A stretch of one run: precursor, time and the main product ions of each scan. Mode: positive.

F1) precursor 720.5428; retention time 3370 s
125.000, 2 | 184.074, 100 | 185.077, 14 | 186.078, 6 | 577.523, 2 | 578.524, 4 | 579.527, 32

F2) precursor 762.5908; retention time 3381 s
184.022, 100 | 184.998, 25 | 186.028, 7 | 378.329, 19 | 385.338, 8 | 744.702, 3

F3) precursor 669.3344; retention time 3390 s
151.044, 1 | 181.082, 2 | 195.157, 1 | 277.252, 11 | 295.234, 100 | 339.983, 32 | 649.663, 3 | 650.625, 4 | 651.699, 17 | 652.327, 85

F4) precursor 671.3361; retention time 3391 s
195.222, 1 | 277.275, 5 | 279.302, 2 | 295.265, 44 | 296.274, 20 | 297.274, 20 | 312.387, 2 | 340.051, 9 | 341.078, 5 | 342.122, 12 | 652.733, 4 | 654.228, 100

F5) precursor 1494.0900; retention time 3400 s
706.659, 6 | 732.796, 23 | 733.698, 44 | 734.645, 89 | 746.772, 6 | 747.787, 4 | 748.771, 15 | 750.739, 3 | 760.660, 100 | 761.638, 31 | 762.756, 13 | 774.729, 16 | 776.687, 3 | 787.740, 3 | 916.845, 3 | 917.807, 5 | 943.778, 8 | 1435.214, 7

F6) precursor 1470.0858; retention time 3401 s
363.316, 22 | 364.316, 37 | 365.284, 15 | 603.567, 76 | 604.542, 64 | 726.865, 48 | 727.749, 55 | 734.656, 5 | 736.150, 4 | 736.797, 24 | 738.538, 12 | 744.718, 73 | 745.647, 100 | 782.839, 50 | 967.725, 68 | 970.875, 4

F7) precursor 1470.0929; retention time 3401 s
363.299, 5 | 364.358, 10 | 392.466, 11 | 582.286, 6 | 585.492, 9 | 603.637, 100 | 708.579, 10 | 726.621, 51 | 734.565, 8 | 735.941, 24 | 736.707, 24 | 737.570, 11 | 743.877, 26 | 744.661, 67 | 761.222, 14 | 776.715, 8 | 866.798, 15 | 1143.811, 5

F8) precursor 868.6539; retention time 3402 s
359.148, 2 | 543.709, 2 | 587.656, 3 | 603.733, 2 | 604.610, 2 | 669.796, 2 | 683.578, 46 | 685.480, 7 | 686.461, 3 | 756.908, 2 | 765.626, 2 | 781.973, 2 | 783.704, 2 | 808.865, 3 | 809.706, 27 | 810.656, 100 | 819.304, 5 | 850.868, 6

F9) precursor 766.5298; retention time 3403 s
163.921, 3 | 183.985, 14 | 378.311, 8 | 379.281, 10 | 380.259, 3 | 387.311, 3 | 388.309, 5 | 389.401, 2 | 603.607, 3 | 611.581, 2 | 624.712, 3 | 625.591, 58 | 643.588, 6 | 668.578, 6 | 707.547, 13 | 723.548, 100 | 747.669, 3 | 748.641, 3

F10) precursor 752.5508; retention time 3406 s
359.274, 16 | 360.302, 26 | 361.297, 17 | 363.335, 29 | 364.307, 54 | 365.301, 66 | 366.309, 31 | 387.346, 12 | 388.340, 25 | 389.387, 18 | 390.320, 97 | 391.347, 6 | 392.356, 72 | 393.349, 100 | 394.323, 54 | 611.628, 81 | 733.720, 12 | 734.644, 54

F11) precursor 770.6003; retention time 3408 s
184.028, 19 | 627.664, 9 | 628.659, 21 | 629.622, 100

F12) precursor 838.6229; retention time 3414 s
183.998, 100 | 185.006, 25 | 185.980, 7 | 262.142, 1 | 525.473, 1 | 552.503, 1 | 554.593, 1 | 653.620, 33 | 740.731, 1 | 779.712, 2 | 791.589, 1 | 820.833, 1

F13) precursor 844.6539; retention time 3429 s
184.022, 3 | 310.023, 1 | 645.765, 3 | 659.650, 100 | 660.718, 2 | 703.014, 1 | 703.712, 9 | 746.805, 1 | 784.674, 2 | 785.601, 13 | 786.658, 18 | 826.826, 2

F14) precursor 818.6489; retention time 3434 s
184.033, 66 | 508.453, 2 | 550.442, 10 | 619.631, 2 | 633.685, 38 | 635.673, 3 | 676.664, 2 | 677.629, 9 | 758.703, 8 | 759.633, 100 | 760.643, 3 | 774.672, 3 | 775.632, 7

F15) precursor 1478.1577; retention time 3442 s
718.621, 92 | 719.610, 3 | 732.618, 13 | 733.718, 2 | 734.651, 5 | 744.752, 6 | 745.689, 1 | 748.698, 1 | 758.777, 4 | 759.738, 5 | 760.643, 100 | 761.542, 1 | 774.152, 1 | 774.787, 15 | 901.772, 5 | 943.751, 10 | 1419.173, 6

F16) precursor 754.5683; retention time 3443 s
95.085, 5 | 121.101, 4 | 146.982, 7 | 164.009, 6 | 184.074, 6 | 267.288, 4 | 363.290, 11 | 364.290, 20 | 365.270, 17 | 366.268, 7 | 389.306, 48 | 390.309, 100 | 391.312, 71 | 549.533, 4 | 571.462, 4 | 613.563, 13 | 695.503, 19 | 754.561, 6

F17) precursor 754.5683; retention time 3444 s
266.220, 4 | 267.331, 3 | 363.350, 5 | 364.278, 76 | 365.289, 100 | 366.262, 46 | 389.348, 20 | 390.302, 58 | 391.310, 56 | 392.313, 15 | 416.362, 3 | 611.626, 2 | 612.700, 4 | 613.625, 58 | 695.520, 29 | 711.525, 5 | 735.798, 3 | 736.625, 31

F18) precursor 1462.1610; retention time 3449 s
478.392, 1 | 504.496, 1 | 718.671, 86 | 732.692, 12 | 744.697, 100 | 758.702, 14 | 829.728, 1 | 842.750, 1 | 901.754, 6 | 927.753, 7 | 1403.198, 4

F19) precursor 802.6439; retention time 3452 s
184.002, 100 | 184.983, 21 | 185.999, 7 | 390.340, 3 | 413.356, 1 | 416.378, 4 | 442.396, 2 | 444.451, 1 | 505.496, 1 | 603.618, 10 | 617.709, 4 | 661.649, 1 | 742.802, 1 | 743.706, 2 | 744.744, 2 | 758.633, 1 | 759.647, 1 | 784.729, 4

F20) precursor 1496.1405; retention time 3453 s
720.058, 11 | 720.714, 39 | 721.684, 100 | 722.737, 91 | 723.716, 35 | 736.870, 12 | 774.764, 24 | 775.763, 86 | 776.692, 70 | 777.737, 20 | 789.790, 13 | 790.847, 24 | 958.952, 11 | 959.828, 14 | 1124.536, 23 | 1125.426, 14 | 1138.240, 10 | 1438.290, 9

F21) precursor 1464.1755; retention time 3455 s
504.405, 1 | 718.651, 13 | 719.672, 17 | 720.650, 100 | 732.599, 2 | 733.676, 2 | 734.664, 10 | 744.643, 76 | 745.639, 15 | 746.661, 8 | 758.664, 13 | 759.731, 2 | 760.759, 1 | 902.825, 2 | 903.761, 4 | 927.694, 9 | 928.705, 1 | 1405.133, 5

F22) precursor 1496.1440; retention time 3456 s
93.914, 4 | 98.984, 5 | 125.000, 11 | 180.103, 4 | 184.074, 100 | 185.078, 11 | 245.073, 4 | 253.793, 4 | 262.766, 4 | 297.241, 5 | 365.935, 4 | 410.344, 5 | 552.716, 4 | 619.130, 5 | 650.044, 4 | 687.925, 4 | 817.497, 5 | 1418.490, 4

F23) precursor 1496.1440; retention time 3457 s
720.687, 84 | 721.694, 100 | 722.731, 39 | 734.817, 15 | 735.835, 13 | 736.866, 8 | 774.716, 46 | 775.768, 83 | 776.740, 33 | 788.839, 6 | 789.758, 13 | 790.718, 6 | 957.845, 5 | 958.828, 10 | 959.926, 7 | 1123.793, 11 | 1136.549, 5 | 1437.341, 8

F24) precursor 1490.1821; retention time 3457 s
504.452, 2 | 505.518, 1 | 720.738, 6 | 744.731, 100 | 745.718, 99 | 746.700, 65 | 758.734, 14 | 759.729, 13 | 760.743, 8 | 770.720, 6 | 771.781, 1 | 868.702, 1 | 927.719, 8 | 928.827, 8 | 929.814, 4 | 953.927, 1 | 1430.210, 3 | 1431.290, 5

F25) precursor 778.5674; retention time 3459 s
184.006, 5 | 185.068, 2 | 185.972, 2 | 294.283, 2 | 295.312, 3 | 385.278, 20 | 386.284, 33 | 387.291, 20 | 389.320, 26 | 390.300, 72 | 392.304, 82 | 393.307, 100 | 394.321, 44 | 637.592, 4 | 734.608, 1 | 759.639, 12 | 760.615, 36

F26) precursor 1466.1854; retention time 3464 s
718.664, 4 | 719.914, 11 | 720.667, 100 | 721.631, 41 | 722.651, 13 | 734.657, 15 | 735.721, 5 | 744.622, 19 | 745.704, 31 | 746.669, 90 | 747.656, 10 | 758.683, 4 | 759.685, 5 | 760.669, 14 | 903.818, 7 | 928.724, 4 | 929.719, 9 | 1407.213, 7

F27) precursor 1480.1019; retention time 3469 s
720.621, 100 | 733.743, 7 | 734.650, 26 | 735.876, 4 | 746.627, 34 | 747.704, 4 | 748.786, 6 | 758.728, 4 | 760.190, 15 | 760.806, 54 | 761.623, 7 | 762.575, 4 | 773.090, 4 | 774.654, 14 | 917.690, 5 | 943.664, 5 | 1333.893, 4 | 1421.081, 4

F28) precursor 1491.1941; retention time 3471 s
720.680, 2 | 721.645, 1 | 744.689, 9 | 745.813, 15 | 746.715, 100 | 747.678, 19 | 748.681, 6 | 758.689, 2 | 759.786, 2 | 760.714, 15 | 761.734, 2 | 831.851, 1 | 870.654, 1 | 928.889, 2 | 929.750, 8 | 930.833, 1 | 1432.195, 1 | 1433.222, 5

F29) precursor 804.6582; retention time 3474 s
184.057, 3 | 386.298, 6 | 387.327, 5 | 418.337, 21 | 419.377, 29 | 420.374, 15 | 605.643, 100 | 619.666, 6 | 635.645, 6 | 663.762, 5 | 745.701, 6 | 746.717, 42 | 786.649, 8 | 787.683, 2

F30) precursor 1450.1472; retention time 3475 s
364.198, 3 | 605.709, 2 | 607.751, 3 | 684.530, 3 | 702.722, 3 | 704.603, 3 | 706.681, 4 | 718.734, 8 | 730.575, 4 | 744.696, 6 | 745.720, 4 | 746.650, 62 | 747.672, 100 | 748.746, 82 | 924.889, 3 | 929.835, 2 | 968.863, 2 | 970.899, 5

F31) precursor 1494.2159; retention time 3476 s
720.663, 3 | 746.639, 84 | 747.676, 100 | 748.676, 31 | 749.642, 1 | 760.677, 12 | 761.691, 16 | 762.696, 4 | 774.702, 1 | 832.819, 2 | 929.679, 6 | 930.702, 8 | 931.722, 3 | 1434.201, 5 | 1435.238, 5

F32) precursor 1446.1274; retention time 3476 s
339.241, 3 | 364.292, 3 | 577.703, 3 | 603.647, 51 | 702.689, 11 | 742.691, 4 | 743.949, 19 | 744.619, 100 | 745.232, 3 | 768.299, 1 | 966.886, 10 | 1427.859, 2

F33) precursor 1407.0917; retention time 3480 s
339.376, 16 | 340.366, 13 | 364.284, 39 | 365.385, 28 | 366.296, 12 | 392.347, 3 | 561.828, 11 | 562.617, 13 | 563.615, 25 | 564.645, 16 | 701.664, 3 | 702.666, 44 | 703.642, 93 | 704.646, 100 | 705.653, 45 | 925.934, 18 | 926.922, 19 | 927.952, 21

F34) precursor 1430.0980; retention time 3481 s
292.322, 1 | 339.296, 20 | 364.248, 20 | 390.254, 33 | 462.293, 4 | 561.575, 9 | 587.569, 14 | 684.612, 3 | 702.578, 56 | 710.707, 4 | 725.761, 1 | 726.640, 3 | 728.547, 100 | 950.798, 41 | 1289.281, 1

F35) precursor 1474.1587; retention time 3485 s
524.525, 5 | 556.592, 7 | 603.556, 8 | 683.770, 6 | 697.789, 3 | 718.497, 3 | 729.577, 13 | 730.709, 17 | 740.755, 6 | 746.695, 88 | 747.520, 4 | 772.787, 100 | 910.823, 15 | 934.922, 15 | 994.873, 33 | 995.948, 18 | 996.988, 6 | 1456.449, 5

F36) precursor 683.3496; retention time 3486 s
165.158, 2 | 195.194, 2 | 291.308, 17 | 309.320, 84 | 339.993, 33 | 441.357, 9 | 442.403, 8 | 443.330, 2 | 536.672, 3 | 537.644, 72 | 558.722, 3 | 559.702, 36 | 562.674, 20 | 563.730, 27 | 584.674, 18 | 585.718, 13 | 664.701, 13 | 666.275, 100

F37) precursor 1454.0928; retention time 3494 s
339.382, 4 | 361.375, 8 | 364.286, 13 | 392.347, 36 | 393.439, 7 | 561.647, 4 | 562.739, 3 | 611.707, 6 | 702.602, 34 | 703.640, 13 | 720.589, 4 | 734.659, 5 | 752.639, 100 | 753.734, 56 | 952.857, 14 | 953.928, 7 | 974.907, 9 | 975.956, 7

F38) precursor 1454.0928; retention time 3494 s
339.273, 6 | 361.283, 9 | 364.247, 13 | 392.300, 35 | 484.413, 2 | 561.576, 7 | 611.598, 13 | 684.672, 2 | 702.584, 41 | 720.645, 1 | 734.571, 5 | 747.773, 1 | 750.731, 2 | 751.998, 13 | 752.643, 100 | 952.851, 19 | 974.862, 17 | 1002.876, 1

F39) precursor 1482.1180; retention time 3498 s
720.835, 57 | 721.810, 33 | 722.755, 52 | 734.680, 27 | 735.861, 71 | 736.732, 27 | 746.776, 61 | 747.739, 100 | 748.841, 57 | 749.875, 25 | 760.680, 53 | 761.647, 79 | 762.753, 42 | 775.744, 26 | 919.848, 21 | 930.905, 17 | 1422.299, 16 | 1423.145, 26

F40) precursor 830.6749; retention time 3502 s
183.988, 81 | 444.376, 6 | 445.384, 16 | 446.343, 7 | 464.452, 5 | 470.380, 9 | 605.666, 10 | 631.691, 74 | 645.683, 72 | 647.594, 6 | 689.700, 44 | 723.786, 5 | 771.605, 100 | 772.714, 20 | 773.674, 8 | 787.591, 18 | 812.869, 39 | 813.662, 6

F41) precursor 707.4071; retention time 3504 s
153.186, 1 | 184.044, 15 | 185.011, 2 | 263.318, 1 | 322.053, 37 | 333.381, 28 | 351.389, 100 | 441.343, 2 | 561.703, 4 | 564.660, 3 | 565.651, 3 | 566.652, 11 | 583.607, 5 | 587.717, 4 | 609.725, 6 | 688.427, 3 | 689.211, 4 | 690.375, 58

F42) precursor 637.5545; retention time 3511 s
159.140, 2 | 171.009, 2 | 199.124, 2 | 213.202, 3 | 227.173, 2 | 269.229, 2 | 289.321, 8 | 293.310, 2 | 305.362, 10 | 307.312, 100 | 309.280, 4 | 311.251, 6 | 333.396, 3 | 545.653, 2 | 563.571, 2 | 581.343, 20 | 601.719, 2 | 619.644, 31

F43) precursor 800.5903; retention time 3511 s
95.085, 1 | 120.966, 11 | 121.101, 1 | 125.000, 3 | 145.998, 2 | 164.009, 14 | 176.993, 1 | 184.074, 100 | 185.077, 5 | 186.078, 4 | 307.300, 6 | 414.275, 1 | 445.270, 2 | 489.238, 7 | 637.556, 3 | 659.539, 12 | 677.548, 2 | 757.516, 12

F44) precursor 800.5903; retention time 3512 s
183.986, 22 | 184.993, 2 | 185.974, 2 | 409.316, 1 | 414.291, 8 | 489.336, 3 | 507.312, 4 | 637.633, 2 | 658.664, 1 | 659.610, 14 | 677.625, 9 | 757.569, 100

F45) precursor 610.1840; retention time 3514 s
147.066, 4 | 149.045, 14 | 167.056, 2 | 221.085, 31 | 225.043, 2 | 239.096, 10 | 267.000, 10 | 281.052, 19 | 285.010, 22 | 299.062, 14 | 326.966, 3 | 341.018, 1 | 344.977, 4 | 355.071, 100 | 400.986, 15 | 415.038, 10 | 418.996, 5 | 489.057, 2

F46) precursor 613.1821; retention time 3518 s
149.045, 28 | 221.085, 40 | 222.085, 23 | 223.081, 19 | 281.051, 15 | 282.052, 15 | 283.049, 16 | 285.010, 20 | 286.011, 16 | 287.007, 22 | 300.063, 13 | 301.060, 14 | 355.071, 45 | 356.071, 82 | 357.068, 100 | 358.068, 87 | 402.983, 14 | 403.983, 18

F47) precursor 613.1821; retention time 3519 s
221.131, 4 | 222.104, 3 | 223.105, 3 | 281.110, 3 | 282.106, 4 | 283.086, 5 | 284.129, 3 | 355.152, 44 | 356.129, 75 | 357.128, 100 | 358.114, 81 | 372.238, 4 | 373.168, 5 | 374.152, 5 | 579.162, 3 | 580.227, 9 | 595.019, 3 | 596.203, 7

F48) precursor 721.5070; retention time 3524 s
184.030, 100 | 185.019, 23 | 186.080, 4 | 364.411, 1 | 579.759, 3 | 580.759, 8 | 581.633, 14 | 663.542, 4 | 703.745, 1

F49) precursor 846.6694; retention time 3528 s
183.987, 14 | 229.216, 1 | 309.296, 4 | 605.854, 1 | 632.876, 1 | 659.743, 2 | 660.752, 4 | 661.840, 39 | 663.732, 4 | 705.674, 78 | 723.652, 1 | 748.591, 2 | 785.603, 2 | 786.681, 12 | 787.651, 64 | 788.760, 100 | 827.765, 1 | 828.762, 3

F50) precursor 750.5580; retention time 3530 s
120.966, 15 | 145.998, 6 | 164.009, 40 | 184.074, 100 | 185.077, 36 | 186.078, 35 | 187.082, 8 | 307.300, 7 | 359.259, 6 | 361.274, 8 | 387.290, 26 | 439.225, 7 | 587.541, 16 | 607.558, 9 | 608.561, 6 | 609.504, 15 | 609.584, 15 | 707.500, 80

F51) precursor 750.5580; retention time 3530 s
183.998, 27 | 184.991, 10 | 185.964, 8 | 364.250, 21 | 387.212, 14 | 390.327, 15 | 392.315, 7 | 414.271, 9 | 587.691, 2 | 606.749, 6 | 607.638, 17 | 608.636, 25 | 609.625, 51 | 625.627, 2 | 627.597, 3 | 663.542, 10 | 707.537, 100 | 732.619, 6

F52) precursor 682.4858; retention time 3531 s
215.241, 11 | 245.256, 11 | 283.327, 28 | 372.211, 12 | 398.238, 29 | 536.619, 15 | 537.625, 60 | 542.608, 11 | 558.961, 11 | 562.818, 14 | 584.661, 20 | 605.439, 14 | 608.441, 10 | 626.380, 28 | 646.547, 12 | 664.952, 48 | 665.599, 100 | 673.679, 26

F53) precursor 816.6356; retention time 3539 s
183.958, 100 | 184.972, 29 | 186.066, 9 | 432.329, 1 | 505.482, 1 | 552.480, 1 | 631.649, 4 | 675.707, 1 | 718.633, 2 | 757.571, 11

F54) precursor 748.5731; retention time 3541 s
183.982, 19 | 184.997, 4 | 186.000, 1 | 605.654, 9 | 606.643, 14 | 607.612, 100

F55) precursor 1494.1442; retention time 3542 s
605.658, 47 | 606.635, 96 | 607.643, 36 | 706.723, 10 | 732.687, 8 | 734.698, 7 | 746.697, 51 | 747.731, 100 | 748.692, 42 | 760.697, 7 | 761.882, 17 | 762.723, 5 | 772.730, 9 | 773.816, 7 | 788.855, 9 | 930.746, 8 | 982.949, 6 | 1348.181, 7

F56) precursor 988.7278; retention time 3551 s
352.203, 16 | 596.539, 39 | 646.780, 32 | 706.748, 23 | 761.710, 15 | 784.578, 17 | 788.682, 25 | 790.798, 14 | 808.819, 24 | 810.713, 16 | 812.801, 16 | 824.696, 15 | 896.112, 18 | 921.917, 49 | 928.623, 44 | 957.970, 57 | 970.999, 100 | 971.995, 30

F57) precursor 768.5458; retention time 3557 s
163.936, 3 | 184.014, 4 | 406.395, 5 | 407.396, 6 | 408.378, 3 | 563.635, 2 | 585.662, 2 | 588.641, 5 | 605.660, 3 | 606.688, 2 | 613.684, 3 | 627.650, 70 | 645.672, 5 | 670.664, 2 | 708.786, 7 | 709.642, 100 | 725.612, 90 | 750.763, 2

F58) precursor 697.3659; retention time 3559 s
153.100, 1 | 209.233, 1 | 305.304, 22 | 323.280, 100 | 340.014, 25 | 551.600, 1 | 677.920, 3 | 678.813, 4 | 680.260, 81 | 680.906, 1

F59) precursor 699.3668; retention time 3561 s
95.086, 7 | 116.873, 6 | 119.091, 6 | 141.036, 6 | 196.001, 7 | 205.223, 6 | 214.081, 6 | 266.284, 13 | 280.300, 100 | 281.305, 18 | 294.315, 19 | 341.998, 8 | 380.974, 6 | 392.018, 7 | 549.226, 7 | 612.898, 6 | 628.411, 6 | 654.333, 8

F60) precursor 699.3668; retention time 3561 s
151.123, 1 | 167.177, 1 | 306.382, 5 | 307.336, 4 | 323.343, 71 | 324.363, 30 | 325.359, 34 | 340.054, 14 | 341.170, 9 | 342.043, 17 | 679.563, 3 | 680.666, 8 | 682.239, 100

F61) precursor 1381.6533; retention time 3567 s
551.209, 31 | 562.463, 46 | 567.806, 54 | 704.612, 45 | 736.418, 41 | 756.583, 19 | 782.741, 41 | 783.880, 21 | 792.435, 52 | 810.641, 55 | 814.880, 24 | 902.563, 51 | 994.381, 17 | 1015.723, 32 | 1166.558, 68 | 1167.886, 43 | 1178.912, 100 | 1322.729, 58

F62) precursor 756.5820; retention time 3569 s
95.085, 5 | 109.101, 3 | 146.982, 10 | 184.074, 14 | 294.316, 5 | 295.319, 5 | 363.290, 57 | 364.293, 100 | 365.296, 65 | 391.321, 5 | 392.322, 12 | 393.297, 18 | 394.299, 9 | 551.547, 7 | 573.475, 3 | 615.574, 4 | 697.516, 19 | 756.590, 5

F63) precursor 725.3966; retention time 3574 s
163.975, 5 | 306.305, 6 | 361.292, 30 | 362.393, 27 | 364.281, 100 | 365.261, 59 | 386.265, 16 | 578.675, 12 | 579.709, 10 | 600.629, 43 | 601.607, 82 | 605.615, 11 | 627.633, 84 | 666.567, 37 | 681.528, 97 | 682.538, 51 | 706.663, 13 | 707.710, 25

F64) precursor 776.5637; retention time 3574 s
120.966, 9 | 121.101, 1 | 125.000, 2 | 145.998, 3 | 164.009, 23 | 184.074, 100 | 185.077, 7 | 186.078, 3 | 307.300, 6 | 385.275, 6 | 392.293, 1 | 414.275, 2 | 445.271, 2 | 465.239, 8 | 613.557, 7 | 635.539, 14 | 653.549, 2 | 733.515, 44

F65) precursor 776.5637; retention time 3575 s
183.991, 20 | 185.074, 2 | 186.020, 1 | 385.312, 5 | 390.311, 1 | 392.335, 14 | 414.311, 8 | 465.247, 2 | 483.314, 4 | 577.595, 3 | 591.630, 9 | 613.605, 2 | 634.829, 1 | 635.639, 12 | 653.649, 6 | 732.766, 5 | 733.618, 100 | 758.705, 3

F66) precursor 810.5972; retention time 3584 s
95.085, 2 | 109.101, 1 | 125.000, 1 | 146.982, 100 | 184.074, 37 | 265.253, 3 | 267.269, 1 | 467.254, 6 | 469.270, 2 | 504.346, 1 | 506.359, 1 | 605.552, 53 | 627.533, 75 | 751.526, 19 | 810.604, 7

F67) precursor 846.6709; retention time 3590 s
184.103, 4 | 659.734, 2 | 660.872, 4 | 661.720, 100 | 663.791, 1 | 705.802, 13 | 723.689, 2 | 786.747, 2 | 787.770, 15 | 788.734, 9 | 802.724, 1 | 803.814, 7 | 828.914, 2

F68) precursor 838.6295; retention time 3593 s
184.001, 80 | 207.941, 2 | 262.060, 1 | 552.501, 1 | 631.649, 1 | 651.923, 1 | 653.614, 67 | 654.676, 4 | 655.619, 17 | 740.610, 1 | 751.764, 1 | 756.700, 3 | 761.694, 1 | 778.078, 2 | 778.698, 19 | 779.642, 100 | 780.735, 5 | 791.668, 3

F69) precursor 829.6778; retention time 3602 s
183.969, 100 | 309.308, 2 | 504.367, 1 | 628.662, 1 | 629.923, 2 | 630.758, 15 | 644.645, 3 | 666.770, 2 | 667.729, 13 | 688.745, 1 | 706.737, 1 | 731.468, 1 | 742.496, 2 | 769.741, 1 | 770.603, 5 | 786.647, 13 | 811.688, 34

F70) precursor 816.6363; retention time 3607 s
183.981, 100 | 184.955, 28 | 186.010, 12 | 369.202, 2 | 432.292, 1 | 505.362, 1 | 605.629, 3 | 630.690, 1 | 631.631, 46 | 633.719, 2 | 662.787, 1 | 675.683, 3 | 693.599, 3 | 718.541, 3 | 757.564, 18 | 773.556, 7 | 798.698, 2 | 799.689, 2

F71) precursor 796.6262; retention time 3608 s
184.013, 72 | 528.361, 3 | 613.647, 3 | 615.784, 1 | 654.822, 6 | 655.656, 100 | 698.646, 1 | 735.616, 2 | 736.634, 33 | 737.618, 24 | 752.617, 5 | 753.557, 2 | 796.624, 4

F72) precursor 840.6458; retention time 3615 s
184.012, 100 | 184.916, 3 | 208.027, 4 | 504.469, 1 | 576.557, 2 | 633.841, 4 | 641.710, 1 | 653.715, 1 | 654.909, 3 | 655.705, 80 | 717.673, 2 | 742.801, 3 | 753.716, 4 | 780.812, 2 | 781.750, 11 | 782.768, 5 | 793.652, 2 | 797.663, 5

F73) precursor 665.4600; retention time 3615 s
309.278, 1 | 311.294, 2 | 496.270, 5 | 497.273, 6 | 551.328, 4 | 552.333, 34 | 553.336, 76 | 607.397, 1 | 608.395, 23 | 609.398, 100 | 665.458, 40

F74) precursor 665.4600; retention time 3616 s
552.390, 4 | 553.384, 8 | 565.686, 4 | 566.642, 14 | 607.633, 2 | 608.544, 26 | 609.469, 100 | 630.688, 1 | 647.589, 1

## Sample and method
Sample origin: Homo sapiens
Instrument: LTQ Orbitrap Velos
Time: 7 hours
Treatment: mock infection
Method: lipidomics, positive mode
Material: Calu-3 2B4 cells
Data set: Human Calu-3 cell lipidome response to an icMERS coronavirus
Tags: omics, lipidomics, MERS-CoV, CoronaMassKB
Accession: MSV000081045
